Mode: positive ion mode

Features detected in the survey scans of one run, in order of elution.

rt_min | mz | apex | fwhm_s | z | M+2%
15.56 | 728.692 | 2.0e1 | 3 | - | -
15.56 | 703.674 | 1.9e1 | 13 | - | -
15.56 | 465.261 | 1.4e1 | 9 | - | -
15.56 | 101.963 | 1.1e1 | 3 | - | -
15.57 | 590.558 | 6.0e1 | 7 | - | -
15.57 | 579.568 | 4.1e1 | 11 | - | -
15.57 | 652.669 | 3.9e1 | 7 | - | -
15.57 | 101.505 | 3.0e1 | 4 | - | -
15.57 | 523.503 | 2.8e1 | 4 | - | -
15.57 | 314.279 | 2.3e1 | 5 | - | -
15.57 | 716.718 | 1.6e1 | 4 | - | -
15.57 | 102.132 | 1.6e1 | 16 | - | -
15.58 | 602.571 | 5.1e1 | 3 | - | -
15.58 | 588.546 | 5.0e1 | 16 | - | -
15.58 | 644.617 | 4.2e1 | 13 | - | -
15.58 | 223.993 | 3.6e1 | 5 | - | -
15.58 | 498.496 | 3.0e1 | 4 | - | -
15.58 | 587.534 | 2.6e1 | 6 | - | -
15.58 | 700.667 | 2.3e1 | 5 | - | -
15.58 | 679.683 | 1.8e1 | 5 | - | -
15.58 | 156.991 | 1.2e1 | 3 | - | -
15.58 | 568.573 | 4.8e1 | 4 | - | -
15.58 | 115.964 | 4.1e1 | 13 | - | -
15.58 | 609.603 | 3.3e1 | 9 | - | -
15.58 | 670.631 | 2.8e1 | 5 | - | -
15.58 | 544.483 | 1.8e1 | 3 | - | -
15.58 | 380.338 | 1.8e1 | 7 | - | -
15.59 | 580.575 | 6.5e1 | 3 | - | -
15.59 | 596.600 | 5.5e1 | 8 | - | -
15.59 | 660.644 | 5.2e1 | 5 | - | -
15.59 | 593.581 | 4.1e1 | 15 | - | -
15.59 | 532.492 | 3.0e1 | 4 | - | -
15.59 | 671.620 | 1.7e1 | 5 | - | -
15.59 | 513.508 | 1.7e1 | 2 | - | -
15.59 | 557.489 | 1.7e1 | 4 | - | -
15.59 | 442.439 | 1.6e1 | 5 | - | -
15.60 | 660.633 | 4.1e1 | 7 | - | -
15.60 | 621.604 | 3.7e1 | 13 | - | -
15.60 | 612.533 | 2.8e1 | 5 | - | -
15.60 | 509.498 | 1.9e1 | 4 | - | -
15.61 | 407.331 | 5.7e1 | 3 | - | -
15.61 | 496.484 | 4.5e1 | 23 | - | -
15.61 | 676.668 | 4.2e1 | 15 | - | -
15.61 | 591.561 | 4.0e1 | 4 | - | -
15.61 | 553.552 | 3.8e1 | 5 | - | -
15.61 | 589.545 | 3.4e1 | 5 | - | -
15.61 | 506.475 | 3.0e1 | 11 | - | -
15.61 | 702.686 | 2.5e1 | 3 | - | -
15.61 | 511.499 | 2.4e1 | 6 | - | -
15.61 | 453.782 | 2.3e1 | 5 | - | -
15.61 | 521.488 | 1.7e1 | 3 | - | -
15.62 | 429.410 | 4.4e1 | 4 | - | -
15.62 | 672.642 | 3.8e1 | 5 | - | -
15.62 | 385.338 | 3.8e1 | 3 | - | -
15.62 | 595.586 | 3.5e1 | 9 | - | -
15.62 | 603.569 | 3.1e1 | 5 | - | -
15.62 | 512.523 | 3.1e1 | 3 | - | -
15.62 | 142.990 | 2.9e1 | 16 | - | -
15.62 | 670.623 | 2.6e1 | 6 | - | -
15.62 | 528.548 | 2.4e1 | 4 | - | -
15.62 | 467.284 | 2.4e1 | 6 | - | -
15.62 | 505.446 | 1.8e1 | 4 | - | -
15.62 | 533.483 | 1.7e1 | 4 | - | -
15.62 | 484.498 | 1.7e1 | 5 | - | -
15.62 | 713.673 | 1.3e1 | 6 | - | -
15.62 | 117.958 | 1.1e1 | 3 | - | -
15.62 | 113.963 | 9.7e0 | 4 | - | -
15.63 | 186.981 | 3.8e1 | 7 | - | -
15.63 | 649.640 | 3.8e1 | 14 | - | -
15.63 | 673.662 | 2.0e1 | 8 | - | -
15.63 | 512.406 | 1.2e1 | 4 | - | -
15.64 | 622.617 | 5.9e1 | 3 | 1 | -
15.64 | 608.603 | 5.8e1 | 11 | - | -
15.64 | 634.617 | 5.7e1 | 5 | - | -
15.64 | 621.614 | 3.9e1 | 6 | - | -
15.64 | 498.508 | 3.1e1 | 4 | - | -
15.64 | 391.285 | 1.4e1 | 5 | - | -
15.64 | 524.521 | 6.5e1 | 9 | - | -
15.64 | 636.633 | 6.3e1 | 9 | - | -
15.64 | 574.534 | 5.9e1 | 16 | - | -
15.64 | 558.505 | 3.3e1 | 7 | - | -
15.64 | 633.606 | 3.0e1 | 6 | - | -
15.64 | 715.195 | 2.2e1 | 9 | - | -
15.64 | 544.491 | 1.9e1 | 5 | - | -
15.64 | 452.414 | 1.4e1 | 3 | - | -
15.65 | 591.553 | 4.2e1 | 4 | - | -
15.65 | 182.191 | 2.6e1 | 8 | - | -
15.65 | 478.437 | 1.4e1 | 4 | - | -
15.66 | 526.540 | 5.7e1 | 4 | - | -
15.66 | 522.506 | 5.4e1 | 4 | - | -
15.66 | 635.621 | 3.9e1 | 12 | - | -
15.66 | 674.648 | 3.9e1 | 7 | - | -
15.66 | 638.656 | 3.8e1 | 5 | - | -
15.66 | 645.609 | 2.7e1 | 6 | - | -
15.66 | 704.704 | 2.6e1 | 5 | - | -
15.66 | 137.965 | 1.1e1 | 5 | - | -
15.67 | 648.640 | 4.8e1 | 6 | - | -
15.67 | 569.593 | 2.8e1 | 4 | - | -
15.68 | 508.490 | 5.1e1 | 19 | 1 | -
15.68 | 577.538 | 4.3e1 | 6 | - | -
15.68 | 567.566 | 3.4e1 | 5 | - | -
15.68 | 598.624 | 2.6e1 | 6 | - | -
15.68 | 514.534 | 2.4e1 | 3 | - | -
15.68 | 693.705 | 1.6e1 | 3 | - | -
15.69 | 624.639 | 5.1e1 | 13 | - | -
15.69 | 607.596 | 3.9e1 | 4 | - | -
15.69 | 186.983 | 3.8e1 | 10 | - | -
15.69 | 482.470 | 3.2e1 | 10 | - | -
15.69 | 702.676 | 2.5e1 | 5 | - | -
15.69 | 497.487 | 1.9e1 | 3 | - | -
15.69 | 101.966 | 1.2e1 | 4 | - | -
15.69 | 540.545 | 5.8e1 | 24 | - | -
15.69 | 582.589 | 5.6e1 | 10 | - | -
15.69 | 640.615 | 3.5e1 | 5 | - | -
15.69 | 652.673 | 3.0e1 | 6 | - | -
15.69 | 690.693 | 2.4e1 | 6 | - | -
15.69 | 751.513 | 1.2e1 | 5 | - | -
15.70 | 690.682 | 3.3e1 | 10 | - | -
15.70 | 563.530 | 3.1e1 | 4 | - | -
15.71 | 686.645 | 3.2e1 | 5 | - | -
15.71 | 716.707 | 2.1e1 | 6 | - | -
15.71 | 110.023 | 1.6e1 | 3 | - | -
15.71 | 102.509 | 1.0e1 | 4 | - | -
15.72 | 650.655 | 4.9e1 | 3 | - | -
15.72 | 646.622 | 4.7e1 | 6 | - | -
15.72 | 532.489 | 3.7e1 | 6 | - | -
15.72 | 658.626 | 3.7e1 | 4 | - | -
15.72 | 572.506 | 3.7e1 | 4 | - | -
15.72 | 527.535 | 2.9e1 | 6 | - | -
15.72 | 603.562 | 2.9e1 | 3 | - | -
15.72 | 698.640 | 2.8e1 | 4 | - | -
15.72 | 484.395 | 2.3e1 | 4 | - | -
15.72 | 665.674 | 2.1e1 | 6 | - | -
15.72 | 641.559 | 1.5e1 | 8 | - | -
15.73 | 662.656 | 4.9e1 | 6 | - | -
15.73 | 841.518 | 2.5e1 | 3 | - | -
15.73 | 136.019 | 2.3e1 | 5 | - | -
15.73 | 760.743 | 1.4e1 | 5 | - | -
15.74 | 581.574 | 5.1e1 | 10 | - | -
15.74 | 624.646 | 4.4e1 | 4 | - | -
15.74 | 595.587 | 4.2e1 | 4 | - | -
15.74 | 621.614 | 4.0e1 | 3 | - | -
15.74 | 520.479 | 3.2e1 | 4 | - | -
15.74 | 633.624 | 3.0e1 | 4 | - | -
15.74 | 679.694 | 2.0e1 | 5 | - | -
15.74 | 443.327 | 1.8e1 | 11 | - | -
15.74 | 469.358 | 1.5e1 | 5 | - | -
15.75 | 647.613 | 3.9e1 | 4 | - | -
15.75 | 692.684 | 3.6e1 | 6 | - | -
15.75 | 138.978 | 2.0e1 | 6 | - | -
15.75 | 548.521 | 5.4e1 | 8 | - | -
15.75 | 588.559 | 5.1e1 | 8 | - | -
15.75 | 567.569 | 4.6e1 | 6 | - | -
15.75 | 508.476 | 4.1e1 | 8 | - | -
15.75 | 704.687 | 3.2e1 | 5 | - | -
15.75 | 663.650 | 3.1e1 | 8 | - | -
15.75 | 357.258 | 2.3e1 | 5 | - | -
15.76 | 144.984 | 6.5e1 | 33 | - | -
15.76 | 510.503 | 5.0e1 | 10 | - | -
15.76 | 522.494 | 4.2e1 | 3 | - | -
15.76 | 115.969 | 2.4e1 | 6 | - | -
15.76 | 712.652 | 2.4e1 | 6 | - | -
15.77 | 610.622 | 6.5e1 | 9 | - | -
15.77 | 542.555 | 3.1e1 | 4 | - | -
15.77 | 546.510 | 3.1e1 | 4 | - | -
15.77 | 625.647 | 2.3e1 | 4 | - | -
15.77 | 170.097 | 1.1e1 | 5 | - | -
15.78 | 498.495 | 3.6e1 | 5 | - | -
15.78 | 730.702 | 3.0e1 | 5 | - | -
15.78 | 575.539 | 2.7e1 | 8 | - | -
15.78 | 684.638 | 2.5e1 | 6 | - | -
15.78 | 484.481 | 2.2e1 | 6 | - | -
15.78 | 559.499 | 2.0e1 | 6 | - | -
15.78 | 528.427 | 1.8e1 | 5 | - | -
15.79 | 638.646 | 5.3e1 | 6 | - | -
15.79 | 642.596 | 4.3e1 | 7 | - | -
15.79 | 623.619 | 3.6e1 | 6 | - | -
15.79 | 619.589 | 3.5e1 | 5 | - | -
15.79 | 532.479 | 3.2e1 | 10 | - | -
15.79 | 103.958 | 2.3e1 | 20 | - | -
15.79 | 728.695 | 2.3e1 | 3 | - | -
15.79 | 707.730 | 1.4e1 | 5 | - | -
15.79 | 488.401 | 1.0e1 | 4 | - | -
15.80 | 609.604 | 4.6e1 | 4 | - | -
15.80 | 666.678 | 4.2e1 | 5 | - | -
15.80 | 633.610 | 4.1e1 | 15 | - | -
15.80 | 656.606 | 3.4e1 | 9 | - | -
15.80 | 223.990 | 3.3e1 | 4 | - | -
15.80 | 673.639 | 3.3e1 | 4 | - | -
15.80 | 558.501 | 2.6e1 | 6 | - | -
15.80 | 927.238 | 2.0e1 | 5 | - | -
15.80 | 544.488 | 1.7e1 | 2 | - | -
15.80 | 660.641 | 4.6e1 | 6 | - | -
15.80 | 605.578 | 4.4e1 | 6 | - | -
15.80 | 614.561 | 4.3e1 | 7 | - | -
15.80 | 643.588 | 3.4e1 | 4 | - | -
15.80 | 572.520 | 3.1e1 | 4 | - | -
15.80 | 146.983 | 2.8e1 | 6 | - | -
15.80 | 601.537 | 2.5e1 | 4 | - | -
15.80 | 637.403 | 1.9e1 | 4 | - | -
15.80 | 244.887 | 1.4e1 | 5 | - | -
15.80 | 774.753 | 1.1e1 | 4 | - | -
15.81 | 595.601 | 4.7e1 | 11 | - | -
15.81 | 617.581 | 4.4e1 | 3 | - | -
15.81 | 563.522 | 3.8e1 | 5 | - | -
15.81 | 523.510 | 2.8e1 | 14 | - | -
15.81 | 115.964 | 2.7e1 | 3 | - | -
15.81 | 671.630 | 2.3e1 | 6 | - | -
15.81 | 685.627 | 2.2e1 | 4 | - | -
15.81 | 687.674 | 1.9e1 | 5 | - | -
15.82 | 540.545 | 6.0e1 | 10 | - | -
15.82 | 618.594 | 5.7e1 | 8 | - | -
15.82 | 582.597 | 5.5e1 | 9 | - | -
15.82 | 602.564 | 5.5e1 | 29 | - | -
15.82 | 638.658 | 4.4e1 | 9 | - | -
15.82 | 520.478 | 3.9e1 | 9 | - | -
15.82 | 702.687 | 3.3e1 | 4 | - | -
15.82 | 691.686 | 2.2e1 | 5 | - | -
15.82 | 470.462 | 1.8e1 | 5 | - | -
15.82 | 478.427 | 1.5e1 | 5 | - | -
15.83 | 111.518 | 6.2e1 | 5 | - | -
15.83 | 652.654 | 6.1e1 | 4 | - | -
15.83 | 579.565 | 5.5e1 | 9 | - | -
15.83 | 644.611 | 4.9e1 | 7 | - | -
15.83 | 591.557 | 4.3e1 | 2 | - | -
15.83 | 661.644 | 3.6e1 | 8 | - | -
15.83 | 669.599 | 2.5e1 | 5 | - | -
15.83 | 547.503 | 2.1e1 | 3 | - | -
15.83 | 715.186 | 1.9e1 | 4 | - | -
15.83 | 124.086 | 1.2e1 | 6 | - | -
15.84 | 553.546 | 5.1e1 | 8 | - | -
15.84 | 560.524 | 4.6e1 | 5 | - | -
15.84 | 512.514 | 4.6e1 | 18 | - | -
15.84 | 593.583 | 4.4e1 | 8 | - | -
15.84 | 690.694 | 4.3e1 | 5 | - | -
15.84 | 549.510 | 3.1e1 | 4 | - | -
15.84 | 110.017 | 1.0e1 | 5 | - | -
15.85 | 662.656 | 6.1e1 | 7 | - | -
15.85 | 616.580 | 5.8e1 | 16 | - | -
15.85 | 548.515 | 5.2e1 | 4 | - | -
15.85 | 510.496 | 4.9e1 | 11 | - | -
15.85 | 642.582 | 3.6e1 | 4 | - | -
15.85 | 186.984 | 3.2e1 | 5 | - | -
15.85 | 927.219 | 2.2e1 | 5 | - | -
15.85 | 136.021 | 2.1e1 | 11 | - | -
15.85 | 751.510 | 1.2e1 | 8 | - | -
15.86 | 660.633 | 5.7e1 | 4 | - | -
15.86 | 628.570 | 3.9e1 | 9 | - | -
15.86 | 635.635 | 3.8e1 | 2 | - | -
15.86 | 182.963 | 3.7e1 | 8 | - | -
15.86 | 668.605 | 2.8e1 | 3 | - | -
15.86 | 551.530 | 3.8e1 | 12 | - | -
15.86 | 651.653 | 3.4e1 | 7 | - | -
15.86 | 629.572 | 2.9e1 | 8 | - | -
15.86 | 656.616 | 2.9e1 | 3 | - | -
15.86 | 625.653 | 2.7e1 | 5 | - | -
15.86 | 495.461 | 2.0e1 | 3 | - | -
15.87 | 610.630 | 5.6e1 | 7 | - | -
15.87 | 650.660 | 5.6e1 | 6 | - | -
15.87 | 607.598 | 5.5e1 | 17 | - | -
15.87 | 581.585 | 4.9e1 | 8 | - | -
15.87 | 526.527 | 4.1e1 | 5 | - | -
15.87 | 637.652 | 3.5e1 | 4 | - | -
15.87 | 223.985 | 2.5e1 | 5 | - | -
15.87 | 284.907 | 2.2e1 | 4 | - | -
15.88 | 574.529 | 5.4e1 | 5 | - | -
15.88 | 384.343 | 2.9e1 | 4 | - | -
15.88 | 506.473 | 2.1e1 | 3 | - | -
15.89 | 622.617 | 6.6e1 | 4 | - | -
15.89 | 680.709 | 3.0e1 | 4 | - | -
15.89 | 706.708 | 2.9e1 | 6 | - | -
15.89 | 670.617 | 2.8e1 | 4 | - | -
15.89 | 115.965 | 2.2e1 | 13 | - | -
15.89 | 667.685 | 1.7e1 | 3 | - | -
15.90 | 567.561 | 4.6e1 | 12 | - | -
15.90 | 525.515 | 3.2e1 | 4 | - | -
15.90 | 528.551 | 2.7e1 | 8 | - | -
15.90 | 408.346 | 1.9e1 | 4 | - | -
15.90 | 112.086 | 1.4e1 | 7 | - | -
15.91 | 676.670 | 5.2e1 | 7 | - | -
15.91 | 535.502 | 3.2e1 | 9 | - | -
15.91 | 718.716 | 2.4e1 | 7 | - | -
15.91 | 744.722 | 1.7e1 | 6 | - | -
15.91 | 380.324 | 1.5e1 | 3 | - | -
15.91 | 273.177 | 1.0e1 | 4 | - | -
15.91 | 243.889 | 5.7e1 | 6 | - | -
15.91 | 630.589 | 5.1e1 | 19 | - | -
15.91 | 617.573 | 3.8e1 | 6 | - | -
15.91 | 642.591 | 3.7e1 | 10 | - | -
15.91 | 750.514 | 1.1e1 | 5 | - | -
15.92 | 616.574 | 5.5e1 | 4 | - | -
15.92 | 542.551 | 2.8e1 | 6 | - | -
15.92 | 698.644 | 2.5e1 | 5 | - | -
15.92 | 703.699 | 1.9e1 | 8 | - | -
15.92 | 507.473 | 1.9e1 | 6 | - | -
15.92 | 415.285 | 1.6e1 | 5 | - | -
15.92 | 493.458 | 1.6e1 | 5 | - | -
15.92 | 244.887 | 1.3e1 | 4 | - | -
15.92 | 149.023 | 1.2e1 | 5 | - | -
15.93 | 582.595 | 5.9e1 | 3 | - | -
15.93 | 589.551 | 4.0e1 | 13 | - | -
15.93 | 539.540 | 3.3e1 | 6 | - | -
15.93 | 714.668 | 2.9e1 | 4 | - | -
15.93 | 558.503 | 2.4e1 | 3 | - | -
15.93 | 511.501 | 2.2e1 | 4 | - | -
15.93 | 728.697 | 2.1e1 | 7 | - | -
15.93 | 736.672 | 1.4e1 | 4 | - | -
15.93 | 508.295 | 1.1e1 | 4 | - | -
15.94 | 664.666 | 5.9e1 | 8 | - | -
15.94 | 591.554 | 5.6e1 | 6 | - | -
15.94 | 546.495 | 3.7e1 | 9 | - | -
15.94 | 738.686 | 1.8e1 | 5 | - | -
15.94 | 110.018 | 9.1e0 | 4 | - | -
15.95 | 536.520 | 6.5e1 | 9 | - | -
15.95 | 588.543 | 6.3e1 | 6 | - | -
15.95 | 141.985 | 4.5e1 | 10 | - | -
15.95 | 570.479 | 3.3e1 | 5 | - | -
15.95 | 549.508 | 2.7e1 | 4 | - | -
15.95 | 559.501 | 2.4e1 | 5 | - | -
15.95 | 223.990 | 2.4e1 | 11 | - | -
15.95 | 679.681 | 2.3e1 | 7 | - | -
15.95 | 518.454 | 2.2e1 | 5 | - | -
15.95 | 927.246 | 1.9e1 | 6 | - | -
15.95 | 619.444 | 1.7e1 | 4 | - | -
15.95 | 748.737 | 1.7e1 | 4 | - | -
15.96 | 562.533 | 6.6e1 | 24 | - | -
15.96 | 596.611 | 5.1e1 | 3 | 1 | -
15.96 | 577.553 | 4.7e1 | 12 | - | -
15.96 | 652.660 | 4.3e1 | 8 | - | -
15.96 | 508.486 | 3.6e1 | 4 | - | -
15.96 | 569.578 | 3.2e1 | 6 | - | -
15.96 | 689.684 | 2.9e1 | 5 | - | -
15.96 | 384.349 | 2.9e1 | 6 | - | -
15.97 | 113.015 | 3.2e1 | 14 | - | -
15.97 | 639.659 | 3.0e1 | 4 | - | -
15.97 | 557.453 | 2.2e1 | 4 | - | -
15.97 | 725.683 | 1.4e1 | 7 | - | -
15.97 | 630.598 | 5.9e1 | 15 | - | -
15.97 | 406.328 | 5.6e1 | 7 | - | -
15.97 | 285.303 | 3.9e1 | 4 | - | -
15.97 | 537.514 | 3.8e1 | 16 | - | -
15.97 | 589.538 | 3.5e1 | 3 | - | -
15.97 | 629.585 | 2.8e1 | 5 | - | -
15.97 | 518.465 | 2.7e1 | 10 | - | -
15.97 | 484.485 | 2.7e1 | 6 | - | -
15.97 | 712.685 | 2.1e1 | 5 | - | -
15.97 | 521.468 | 1.9e1 | 6 | - | -
15.97 | 102.129 | 1.9e1 | 15 | - | -
15.97 | 523.355 | 1.7e1 | 4 | - | -
15.97 | 516.453 | 1.6e1 | 5 | - | -
15.98 | 579.572 | 5.4e1 | 6 | - | -
15.98 | 692.688 | 4.0e1 | 7 | - | -
15.98 | 138.980 | 1.4e1 | 4 | - | -
15.99 | 539.529 | 3.7e1 | 6 | - | -
15.99 | 704.691 | 3.6e1 | 3 | - | -
15.99 | 523.499 | 2.8e1 | 11 | - | -
15.99 | 506.462 | 2.2e1 | 2 | - | -
15.99 | 707.499 | 1.3e1 | 6 | - | -
16.00 | 674.652 | 4.6e1 | 15 | - | -
16.00 | 112.515 | 2.9e1 | 7 | - | -
16.00 | 284.911 | 2.8e1 | 3 | - | -
16.00 | 671.622 | 2.4e1 | 5 | - | -
16.00 | 422.387 | 1.4e1 | 3 | - | -
16.00 | 756.738 | 1.0e1 | 6 | - | -
16.01 | 582.592 | 6.4e1 | 6 | - | -
16.01 | 553.546 | 4.7e1 | 17 | - | -
16.01 | 668.636 | 4.2e1 | 3 | - | -
16.01 | 563.534 | 4.1e1 | 10 | - | -
16.01 | 520.486 | 3.3e1 | 9 | - | -
16.01 | 182.194 | 3.2e1 | 8 | - | -
16.01 | 700.658 | 2.9e1 | 6 | - | -
16.01 | 484.389 | 1.8e1 | 3 | - | -
16.01 | 228.196 | 1.5e1 | 6 | - | -
16.01 | 458.460 | 1.2e1 | 3 | - | -
16.02 | 605.575 | 5.8e1 | 10 | - | -
16.02 | 593.575 | 5.0e1 | 8 | - | -
16.02 | 623.625 | 4.8e1 | 9 | - | -
16.02 | 510.502 | 4.7e1 | 3 | - | -
16.02 | 512.502 | 4.0e1 | 3 | - | -
16.02 | 603.562 | 3.7e1 | 4 | - | -
16.02 | 494.466 | 3.3e1 | 3 | - | -
16.02 | 357.263 | 3.3e1 | 8 | - | -
16.02 | 595.597 | 6.1e1 | 4 | - | -
16.02 | 534.502 | 4.7e1 | 12 | - | -
16.02 | 702.675 | 3.8e1 | 4 | - | -
16.02 | 586.526 | 3.8e1 | 15 | - | -
16.02 | 665.680 | 2.6e1 | 4 | - | -
16.02 | 685.624 | 2.4e1 | 3 | - | -
16.02 | 740.699 | 1.6e1 | 8 | - | -
16.03 | 638.642 | 6.4e1 | 9 | 1 | -
16.03 | 577.544 | 4.8e1 | 13 | - | -
16.03 | 556.577 | 3.1e1 | 7 | - | -
16.03 | 691.673 | 2.8e1 | 7 | - | -
16.03 | 186.978 | 2.6e1 | 4 | - | -
16.03 | 533.489 | 2.1e1 | 5 | - | -
16.03 | 142.992 | 2.1e1 | 11 | - | -
16.03 | 100.956 | 1.3e1 | 6 | - | -
16.03 | 478.435 | 1.2e1 | 6 | - | -
16.04 | 243.887 | 4.6e1 | 8 | - | -
16.04 | 704.699 | 3.4e1 | 4 | - | -
